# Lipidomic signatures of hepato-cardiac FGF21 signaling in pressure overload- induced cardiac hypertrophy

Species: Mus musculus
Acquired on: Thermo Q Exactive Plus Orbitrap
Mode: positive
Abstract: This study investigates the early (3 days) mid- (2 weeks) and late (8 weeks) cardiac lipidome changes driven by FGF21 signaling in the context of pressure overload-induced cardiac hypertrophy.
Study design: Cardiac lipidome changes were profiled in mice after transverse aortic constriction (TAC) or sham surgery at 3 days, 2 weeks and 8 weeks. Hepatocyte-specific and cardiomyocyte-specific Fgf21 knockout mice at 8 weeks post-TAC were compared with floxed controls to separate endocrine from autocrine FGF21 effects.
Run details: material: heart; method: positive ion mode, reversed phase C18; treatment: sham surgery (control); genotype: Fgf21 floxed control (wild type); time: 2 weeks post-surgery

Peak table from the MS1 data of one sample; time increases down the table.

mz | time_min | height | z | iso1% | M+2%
832.6791 | 14.33 | 2.9e5 | 1 | 54 | -
882.7088 | 14.33 | 2.8e5 | 1 | 53 | -
713.5695 | 14.33 | 2.5e5 | - | - | -
868.6935 | 14.33 | 2.5e5 | 1 | 71 | -
846.6378 | 14.33 | 2.3e5 | 1 | 69 | -
911.7568 | 14.33 | 1.4e5 | 1 | 78 | -
252.2279 | 14.33 | 7.5e4 | - | - | -
734.6298 | 14.36 | 1.1e6 | 1 | 45 | -
776.6765 | 14.36 | 4.9e5 | 1 | 51 | -
762.6611 | 14.36 | 2.8e5 | - | - | -
804.7084 | 14.36 | 1.9e5 | - | - | -
662.6447 | 14.38 | 6.2e5 | 1 | 44 | -
225.2090 | 14.38 | 4.4e5 | - | - | -
858.6947 | 14.38 | 2.8e5 | 1 | 54 | -
644.6339 | 14.38 | 2.7e5 | 1 | 48 | -
668.6549 | 14.40 | 1.3e6 | 1 | 48 | -
577.5189 | 14.40 | 8.3e5 | 1 | 40 | -
1028.7887 | 14.40 | 6.1e5 | 1 | 72 | 72
1033.7436 | 14.40 | 2.9e5 | - | - | -
760.6444 | 14.40 | 2.1e5 | - | - | -
208.1330 | 14.40 | 1.2e5 | - | - | -
737.7492 | 14.42 | 2.3e6 | 1 | 51 | -
694.6820 | 14.42 | 1.2e6 | - | - | -
695.7025 | 14.42 | 5.9e5 | - | - | -
680.6664 | 14.42 | 5.7e5 | - | - | -
786.6369 | 14.42 | 4.0e5 | - | - | -
282.2786 | 14.42 | 1.9e5 | - | - | -
826.7114 | 14.42 | 1.9e5 | - | - | -
575.5034 | 14.42 | 1.3e5 | - | - | -
416.2638 | 14.42 | 1.1e5 | - | - | -
408.2952 | 14.42 | 1.0e5 | - | - | -
370.2583 | 14.42 | 9.2e4 | - | - | -
304.2114 | 14.42 | 7.9e4 | - | - | -
360.2743 | 14.42 | 7.4e4 | - | - | -
795.6291 | 14.44 | 1.8e6 | 1 | 70 | -
835.5990 | 14.44 | 1.5e6 | 1 | 50 | -
624.6285 | 14.44 | 1.1e6 | 1 | 33 | -
841.6802 | 14.44 | 9.6e5 | - | - | -
817.6576 | 14.44 | 6.6e5 | - | - | -
651.5343 | 14.44 | 3.7e5 | - | - | -
778.5897 | 14.44 | 3.4e5 | - | - | -
854.7025 | 14.44 | 3.0e5 | - | - | -
360.2378 | 14.44 | 2.6e5 | - | - | -
406.2795 | 14.44 | 2.6e5 | - | - | -
603.5344 | 14.44 | 2.3e5 | - | - | -
446.3109 | 14.44 | 2.2e5 | - | - | -
977.7686 | 14.44 | 2.1e5 | - | - | -
830.6990 | 14.44 | 1.9e5 | 1 | 71 | -
362.2166 | 14.44 | 1.8e5 | - | - | -
213.1904 | 14.44 | 1.7e5 | - | - | -
420.2952 | 14.44 | 1.7e5 | - | - | -
283.1746 | 14.44 | 1.7e5 | - | - | -
222.1486 | 14.44 | 1.6e5 | - | - | -
490.3372 | 14.44 | 1.6e5 | - | - | -
434.3109 | 14.44 | 1.5e5 | - | - | -
460.3265 | 14.44 | 1.5e5 | - | - | -
394.2794 | 14.44 | 1.5e5 | - | - | -
392.2637 | 14.44 | 1.5e5 | - | - | -
152.0704 | 14.44 | 1.4e5 | - | - | -
500.3709 | 14.44 | 1.4e5 | - | - | -
274.1644 | 14.44 | 1.4e5 | - | - | -
270.3150 | 14.44 | 1.3e5 | - | - | -
176.1392 | 14.44 | 1.3e5 | - | - | -
422.2746 | 14.44 | 1.3e5 | - | - | -
444.2952 | 14.44 | 1.3e5 | - | - | -
458.3473 | 14.44 | 1.2e5 | - | - | -
430.3160 | 14.44 | 1.1e5 | - | - | -
460.2901 | 14.44 | 1.1e5 | - | - | -
502.3368 | 14.44 | 1.1e5 | - | - | -
430.2796 | 14.44 | 1.1e5 | - | - | -
404.3003 | 14.44 | 1.0e5 | - | - | -
181.1221 | 14.44 | 1.0e5 | - | - | -
446.2746 | 14.44 | 1.0e5 | - | - | -
347.3133 | 14.44 | 9.5e4 | - | - | -
488.3955 | 14.44 | 9.2e4 | - | - | -
182.1902 | 14.44 | 9.1e4 | - | - | -
326.3778 | 14.44 | 9.1e4 | - | - | -
198.1487 | 14.44 | 9.0e4 | - | - | -
388.2326 | 14.44 | 8.8e4 | - | - | -
246.2424 | 14.44 | 8.8e4 | - | - | -
492.3530 | 14.44 | 8.8e4 | - | - | -
256.2631 | 14.44 | 8.7e4 | - | - | -
516.3530 | 14.44 | 8.6e4 | - | - | -
532.3482 | 14.44 | 8.5e4 | - | - | -
272.2579 | 14.44 | 8.5e4 | - | - | -
681.4840 | 14.44 | 8.4e4 | - | - | -
548.3792 | 14.44 | 8.4e4 | - | - | -
297.2420 | 14.44 | 8.3e4 | - | - | -
306.1907 | 14.44 | 8.1e4 | - | - | -
195.1491 | 14.44 | 8.1e4 | - | - | -
416.2146 | 14.44 | 8.0e4 | - | - | -
530.3689 | 14.44 | 7.7e4 | - | - | -
355.2836 | 14.44 | 7.6e4 | - | - | -
476.2854 | 14.44 | 7.5e4 | - | - | -
534.3634 | 14.44 | 7.3e4 | - | - | -
414.2846 | 14.44 | 7.2e4 | - | - | -
515.4240 | 14.48 | 3.0e5 | - | - | -
645.4880 | 14.48 | 2.8e5 | - | - | -
374.2532 | 14.48 | 2.3e5 | - | - | -
804.6854 | 14.48 | 2.1e5 | - | - | -
432.2952 | 14.48 | 2.1e5 | - | - | -
390.2481 | 14.48 | 1.6e5 | - | - | -
376.2688 | 14.48 | 1.5e5 | - | - | -
416.3002 | 14.48 | 1.5e5 | - | - | -
390.2844 | 14.48 | 1.5e5 | - | - | -
358.2584 | 14.48 | 1.4e5 | - | - | -
529.4398 | 14.48 | 1.3e5 | - | - | -
504.3529 | 14.48 | 1.2e5 | - | - | -
196.1331 | 14.48 | 1.2e5 | - | - | -
386.2532 | 14.48 | 1.2e5 | - | - | -
474.3059 | 14.48 | 1.1e5 | - | - | -
458.3110 | 14.48 | 1.1e5 | - | - | -
520.3480 | 14.48 | 1.0e5 | - | - | -
474.3423 | 14.48 | 1.0e5 | - | - | -
506.3324 | 14.48 | 9.7e4 | - | - | -
380.2639 | 14.48 | 8.4e4 | - | - | -
230.2475 | 14.50 | 1.7e5 | - | - | -
696.6142 | 14.50 | 1.6e5 | - | - | -
904.7599 | 14.50 | 1.6e5 | 1 | 66 | -
448.2902 | 14.50 | 1.5e5 | - | - | -
378.2481 | 14.50 | 1.4e5 | - | - | -
930.7760 | 14.50 | 1.3e5 | 1 | 68 | -
946.8083 | 14.50 | 1.2e5 | - | - | -
372.2738 | 14.50 | 1.1e5 | - | - | -
420.2587 | 14.50 | 1.0e5 | - | - | -
885.7145 | 14.50 | 1.0e5 | - | - | -
168.1017 | 14.50 | 9.4e4 | - | - | -
695.5040 | 14.52 | 1.1e6 | 1 | 51 | 13
668.6190 | 14.52 | 1.4e5 | - | - | -
320.2062 | 14.52 | 1.2e5 | - | - | -
836.6753 | 14.52 | 1.2e5 | - | - | -
972.8244 | 14.52 | 1.2e5 | 1 | 72 | -
788.6536 | 14.52 | 9.3e4 | - | - | -
694.6352 | 14.53 | 2.7e5 | - | - | -
344.2425 | 14.53 | 1.4e5 | - | - | -
386.2897 | 14.53 | 8.7e4 | - | - | -
211.1934 | 14.55 | 3.8e5 | - | - | -
889.7690 | 14.55 | 8.2e4 | - | - | -
854.7459 | 14.55 | 8.0e4 | - | - | -
352.2324 | 14.55 | 7.9e4 | - | - | -
786.6609 | 14.56 | 3.6e5 | - | - | -
930.8129 | 14.56 | 1.5e5 | - | - | -
828.7074 | 14.56 | 1.5e5 | - | - | -
227.2060 | 14.56 | 1.5e5 | - | - | -
348.2375 | 14.56 | 1.4e5 | - | - | -
239.2246 | 14.58 | 1.9e5 | - | - | -
800.6465 | 14.58 | 1.5e5 | - | - | -
722.6297 | 14.58 | 1.2e5 | - | - | -
781.6134 | 14.58 | 8.5e4 | - | - | -
803.5955 | 14.58 | 8.4e4 | - | - | -
428.3005 | 14.58 | 7.8e4 | - | - | -
843.7313 | 14.60 | 7.9e5 | 1 | 52 | 16
638.6452 | 14.60 | 3.2e5 | - | - | -
402.2482 | 14.60 | 1.0e5 | - | - | -
608.6344 | 14.61 | 6.0e5 | - | - | -
362.2530 | 14.61 | 1.7e5 | - | - | -
366.2480 | 14.61 | 1.4e5 | - | - | -
464.3217 | 14.61 | 1.1e5 | - | - | -
872.7103 | 14.63 | 1.7e6 | 1 | 48 | -
846.6947 | 14.63 | 1.2e6 | 1 | 52 | 14
1486.9746 | 14.63 | 1.3e5 | 1 | 93 | -
1073.8620 | 14.63 | 1.2e5 | - | - | -
400.2689 | 14.63 | 1.0e5 | - | - | -
811.6045 | 14.63 | 9.0e4 | - | - | -
330.2273 | 14.63 | 8.9e4 | - | - | -
478.3010 | 14.63 | 8.8e4 | - | - | -
358.2222 | 14.63 | 7.6e4 | - | - | -
488.3579 | 14.63 | 7.5e4 | - | - | -
346.2582 | 14.63 | 7.2e4 | - | - | -
830.6628 | 14.66 | 1.7e6 | 1 | 51 | -
1495.9620 | 14.66 | 8.3e5 | 1 | 66 | -
577.5188 | 14.66 | 5.1e5 | - | - | -
792.5531 | 14.66 | 2.6e5 | - | - | -
462.3057 | 14.66 | 1.9e5 | - | - | -
764.5232 | 14.66 | 1.5e5 | - | - | -
450.3060 | 14.66 | 1.4e5 | - | - | -
774.6596 | 14.66 | 1.2e5 | - | - | -
492.3164 | 14.66 | 1.0e5 | - | - | -
931.8151 | 14.66 | 1.0e5 | - | - | -
773.6534 | 14.66 | 9.8e4 | - | - | -
330.2637 | 14.66 | 9.4e4 | - | - | -
211.1327 | 14.66 | 8.9e4 | - | - | -
444.3317 | 14.66 | 7.2e4 | - | - | -
786.7004 | 14.69 | 1.9e6 | 1 | 51 | -
710.6287 | 14.69 | 7.9e5 | - | - | -
800.7162 | 14.69 | 7.1e5 | 1 | 52 | -
684.6131 | 14.69 | 5.9e5 | 1 | 43 | -
758.6687 | 14.69 | 4.4e5 | - | - | -
516.3318 | 14.69 | 2.2e5 | - | - | -
862.6916 | 14.69 | 2.1e5 | 1 | 60 | -
726.6605 | 14.69 | 1.9e5 | - | - | -
516.4273 | 14.69 | 1.1e5 | - | - | -
342.2269 | 14.69 | 9.9e4 | - | - | -
518.3322 | 14.69 | 9.8e4 | - | - | -
432.2590 | 14.69 | 8.7e4 | - | - | -
193.1222 | 14.69 | 7.9e4 | - | - | -
736.6449 | 14.73 | 1.5e6 | - | - | -
886.7487 | 14.73 | 4.1e5 | - | - | -
912.7637 | 14.73 | 4.0e5 | 1 | 68 | -
501.4082 | 14.73 | 3.5e5 | - | - | -
888.7072 | 14.73 | 3.5e5 | 1 | 66 | -
982.8432 | 14.73 | 3.0e5 | - | - | -
487.3926 | 14.73 | 2.5e5 | - | - | -
601.5194 | 14.73 | 1.5e5 | - | - | -
434.2745 | 14.73 | 1.3e5 | - | - | -
1488.9877 | 14.76 | 2.3e6 | 1 | 85 | -
1438.9724 | 14.76 | 9.9e5 | 1 | 75 | -
621.4875 | 14.76 | 9.6e5 | 1 | 56 | -
1462.9708 | 14.76 | 7.1e5 | 1 | 98 | -
1421.9452 | 14.76 | 5.5e5 | - | - | -
571.4714 | 14.76 | 5.5e5 | - | - | -
436.2904 | 14.76 | 8.9e4 | - | - | -
826.6679 | 14.80 | 2.1e6 | 1 | 50 | -
1471.9602 | 14.80 | 1.3e6 | 1 | 103 | -
169.0856 | 14.80 | 1.2e6 | - | - | -
388.2550 | 14.80 | 1.0e6 | - | - | -
205.0855 | 14.80 | 6.9e5 | - | - | -
590.4274 | 14.80 | 6.5e5 | - | - | -
369.3506 | 14.80 | 3.9e5 | - | - | -
898.7282 | 14.80 | 3.2e5 | - | - | -
153.0908 | 14.80 | 2.1e5 | - | - | -
460.2688 | 14.80 | 1.9e5 | - | - | -
310.3097 | 14.80 | 1.8e5 | - | - | -
364.2323 | 14.80 | 1.7e5 | - | - | -
650.5118 | 14.83 | 1.2e6 | - | - | -
916.7944 | 14.83 | 2.3e5 | - | - | -
816.6479 | 14.83 | 2.0e5 | - | - | -
838.6911 | 14.86 | 5.1e5 | - | - | -
665.5131 | 14.86 | 4.2e5 | - | - | -
890.7791 | 14.86 | 3.3e5 | - | - | -
881.4715 | 14.86 | 2.4e5 | - | - | -
814.6901 | 14.90 | 2.3e6 | - | - | -
815.6967 | 14.90 | 1.9e6 | - | - | -
664.6590 | 14.90 | 1.6e6 | - | - | -
788.6754 | 14.90 | 1.5e6 | 1 | 50 | -
864.7067 | 14.90 | 1.4e6 | 1 | 63 | -
762.6599 | 14.90 | 1.3e6 | 1 | 49 | -
914.7222 | 14.90 | 1.2e6 | 1 | 65 | -
627.5238 | 14.90 | 1.1e6 | - | - | -
856.7376 | 14.90 | 4.6e5 | - | - | -
682.5393 | 14.90 | 3.7e5 | 1 | 55 | -
884.7690 | 14.90 | 3.6e5 | - | - | -
804.7079 | 14.90 | 3.3e5 | - | - | -
932.8265 | 14.90 | 2.3e5 | - | - | -
226.1798 | 14.90 | 1.7e5 | - | - | -
759.6369 | 14.90 | 1.6e5 | - | - | -
862.7477 | 14.90 | 1.6e5 | - | - | -
227.1274 | 14.90 | 1.0e5 | - | - | -
547.4713 | 14.93 | 1.9e6 | 1 | 33 | -
1414.9726 | 14.93 | 1.8e6 | 1 | 92 | 45
1397.9473 | 14.93 | 1.3e6 | 1 | 77 | -
794.6439 | 14.93 | 5.3e5 | - | - | -
813.6837 | 14.93 | 3.0e5 | - | - | -
958.8418 | 14.93 | 2.8e5 | 1 | 67 | -
811.6026 | 14.93 | 1.3e5 | - | - | -
546.4001 | 14.93 | 1.2e5 | - | - | -
432.2582 | 14.93 | 8.6e4 | - | - | -
966.7278 | 14.97 | 2.3e6 | 1 | 74 | -
1008.8004 | 14.97 | 2.1e6 | 1 | 61 | -
1007.7782 | 14.97 | 6.5e5 | - | - | -
246.2420 | 14.97 | 1.1e5 | - | - | -
1471.9563 | 15.00 | 2.1e6 | 1 | 102 | -
1084.8312 | 15.00 | 8.2e5 | - | - | -
833.4714 | 15.00 | 7.8e5 | 1 | 41 | -
1112.8608 | 15.00 | 5.4e5 | 1 | 88 | -
1071.8170 | 15.00 | 4.8e5 | - | - | -
1058.8137 | 15.00 | 4.7e5 | - | - | -
850.4980 | 15.00 | 4.6e5 | - | - | -
888.7633 | 15.00 | 4.4e5 | 1 | 58 | -
890.7002 | 15.00 | 4.1e5 | 1 | 64 | -
914.7791 | 15.00 | 3.5e5 | 1 | 60 | -
773.6517 | 15.00 | 1.0e5 | - | - | -
634.5392 | 15.04 | 1.3e6 | 1 | 44 | -
916.7150 | 15.04 | 1.1e6 | 1 | 66 | -
958.7850 | 15.04 | 1.0e6 | - | - | -
712.6442 | 15.04 | 4.8e5 | - | - | -
874.7248 | 15.04 | 2.6e5 | - | - | -
759.5722 | 15.04 | 1.1e5 | - | - | -
487.5058 | 15.04 | 9.4e4 | - | - | -
1499.9899 | 15.07 | 2.0e6 | - | - | -
983.7821 | 15.07 | 1.3e6 | - | - | -
999.8189 | 15.07 | 7.6e5 | - | - | -
738.6595 | 15.07 | 7.4e5 | - | - | -
754.6486 | 15.07 | 4.6e5 | - | - | -
828.7066 | 15.07 | 3.2e5 | - | - | -
561.4872 | 15.07 | 2.9e5 | - | - | -
928.7380 | 15.07 | 2.0e5 | - | - | -
290.1589 | 15.07 | 1.5e5 | - | - | -
1048.8306 | 15.11 | 1.5e6 | - | - | -
1033.7947 | 15.11 | 1.4e6 | - | - | -
980.7692 | 15.11 | 1.0e6 | 1 | 65 | -
878.7224 | 15.11 | 9.3e5 | 1 | 60 | -
673.5181 | 15.11 | 8.4e5 | - | - | -
587.5031 | 15.11 | 7.7e5 | 1 | 44 | -
806.7226 | 15.11 | 7.4e5 | - | - | -
1114.8766 | 15.11 | 3.7e5 | - | - | -
675.5350 | 15.11 | 3.4e5 | 1 | 47 | -
660.4890 | 15.11 | 1.8e5 | - | - | -
624.5060 | 15.14 | 1.6e6 | - | - | -
1060.8322 | 15.14 | 1.1e6 | - | - | -
832.7385 | 15.14 | 8.3e5 | - | - | -
904.7380 | 15.14 | 7.0e5 | 1 | 75 | -
1088.8616 | 15.14 | 5.9e5 | 1 | 81 | -
651.5357 | 15.14 | 5.5e5 | 1 | 56 | -
1086.8466 | 15.14 | 5.1e5 | 1 | 78 | -
501.4075 | 15.14 | 2.8e5 | - | - | -
1072.8300 | 15.14 | 2.7e5 | 1 | 88 | -
1128.8934 | 15.14 | 2.6e5 | - | - | -
1416.9889 | 15.18 | 1.5e6 | 1 | 80 | -
900.8004 | 15.18 | 1.3e6 | 1 | 67 | -
930.7538 | 15.18 | 1.0e6 | 1 | 77 | -
547.4715 | 15.18 | 1.0e6 | 1 | 37 | -
880.7381 | 15.18 | 9.1e5 | 1 | 63 | -
857.7339 | 15.18 | 4.9e5 | - | - | -
371.3145 | 15.18 | 2.1e5 | - | - | -
196.1327 | 15.18 | 1.2e5 | - | - | -
1474.9754 | 15.21 | 1.7e6 | - | - | -
954.7530 | 15.21 | 1.4e6 | 1 | 63 | -
959.7831 | 15.21 | 1.1e6 | 1 | 88 | -
866.7031 | 15.21 | 6.6e5 | 1 | 71 | -
1070.8158 | 15.21 | 4.7e5 | - | - | -
619.5295 | 15.21 | 3.1e5 | - | - | -
704.5155 | 15.21 | 1.6e5 | - | - | -
512.4149 | 15.21 | 1.3e5 | - | - | -
1078.8785 | 15.25 | 2.3e6 | 1 | 86 | -
926.8166 | 15.25 | 1.5e6 | - | - | -
1050.8451 | 15.25 | 1.0e6 | - | - | -
854.7228 | 15.25 | 9.9e5 | 1 | 75 | -
339.2884 | 15.25 | 6.6e5 | - | - | -
916.7959 | 15.25 | 1.9e5 | - | - | -
570.4575 | 15.25 | 1.4e5 | - | - | -
976.8314 | 15.28 | 1.6e6 | 1 | 61 | -
909.7707 | 15.28 | 9.1e5 | - | - | -
911.7669 | 15.28 | 7.6e5 | - | - | -
843.7111 | 15.28 | 6.4e5 | - | - | -
1090.8783 | 15.28 | 3.8e5 | - | - | -
636.5560 | 15.28 | 2.5e5 | - | - | -
924.7964 | 15.32 | 2.2e6 | - | - | -
937.7824 | 15.32 | 1.9e6 | - | - | -
967.8417 | 15.32 | 1.2e6 | - | - | -
1020.7732 | 15.32 | 6.3e5 | 1 | 85 | -
804.7076 | 15.32 | 5.5e5 | - | - | -
275.2766 | 15.32 | 2.0e5 | - | - | -
830.7233 | 15.35 | 2.1e6 | 1 | 67 | -
1200.8925 | 15.35 | 7.9e5 | 1 | 90 | -
1484.0379 | 15.35 | 6.7e5 | - | - | -
615.5340 | 15.35 | 5.5e5 | - | - | -
1466.0064 | 15.35 | 5.0e5 | - | - | -
677.5502 | 15.35 | 3.4e5 | - | - | -
1067.8495 | 15.35 | 1.7e5 | - | - | -
1046.8154 | 15.39 | 1.7e6 | 1 | 70 | -
1064.8625 | 15.39 | 1.6e6 | - | - | -
399.2519 | 15.39 | 1.6e6 | - | - | -
910.7600 | 15.39 | 1.4e6 | - | - | -
1061.7838 | 15.39 | 1.2e6 | 1 | 70 | -
956.7695 | 15.39 | 1.1e6 | 1 | 68 | -
708.1917 | 15.39 | 1.1e6 | - | - | -
1010.7902 | 15.39 | 7.8e5 | - | - | -
1227.9115 | 15.39 | 4.4e5 | - | - | -
740.6755 | 15.42 | 1.1e6 | - | - | -
1419.0033 | 15.42 | 6.6e5 | 1 | 75 | -
1401.9784 | 15.42 | 4.7e5 | - | - | -
1459.9945 | 15.42 | 2.5e5 | - | - | -
988.8060 | 15.45 | 2.3e6 | 1 | 72 | -
949.7707 | 15.45 | 2.3e6 | - | - | -
577.5185 | 15.45 | 1.9e6 | - | - | -
876.8012 | 15.45 | 1.2e6 | - | - | -
1030.8502 | 15.45 | 9.2e5 | - | - | -
385.2727 | 15.45 | 4.6e5 | - | - | -
902.8164 | 15.49 | 2.2e6 | - | - | -
1066.8776 | 15.49 | 1.7e6 | 1 | 77 | -
890.8084 | 15.49 | 1.1e6 | - | - | -
963.7944 | 15.49 | 9.2e5 | - | - | -
1081.8977 | 15.49 | 7.7e5 | - | - | -
1049.8337 | 15.49 | 4.5e5 | - | - | -
885.7654 | 15.52 | 1.7e6 | - | - | -
901.8039 | 15.52 | 1.5e6 | - | - | -
928.8080 | 15.52 | 1.0e6 | - | - | -
958.7847 | 15.52 | 1.0e6 | - | - | -
1072.8310 | 15.52 | 6.0e5 | - | - | -
975.7402 | 15.52 | 4.4e5 | - | - | -
327.2309 | 15.52 | 2.4e5 | - | - | -
875.7097 | 15.55 | 1.1e6 | 1 | 71 | -
910.7824 | 15.59 | 2.2e6 | - | - | -
937.7713 | 15.59 | 1.5e6 | - | - | -
880.7460 | 15.59 | 1.5e6 | - | - | -
983.8722 | 15.59 | 1.4e6 | - | - | -
952.8038 | 15.59 | 1.3e6 | 1 | 65 | -
330.3358 | 15.59 | 3.7e5 | - | - | -
378.2477 | 15.59 | 2.3e5 | - | - | -
1460.0374 | 15.59 | 2.3e5 | - | - | -
332.2059 | 15.59 | 2.0e5 | - | - | -
227.1748 | 15.59 | 1.6e5 | - | - | -
153.0906 | 15.59 | 1.4e5 | - | - | -
925.7247 | 15.62 | 2.1e6 | 1 | 65 | -
951.7396 | 15.62 | 1.9e6 | 1 | 79 | -
1002.8471 | 15.62 | 1.8e6 | - | - | -
806.7234 | 15.62 | 1.7e6 | 1 | 49 | -
1017.8389 | 15.62 | 1.7e6 | - | - | -
1004.8359 | 15.62 | 1.4e6 | 1 | 71 | -
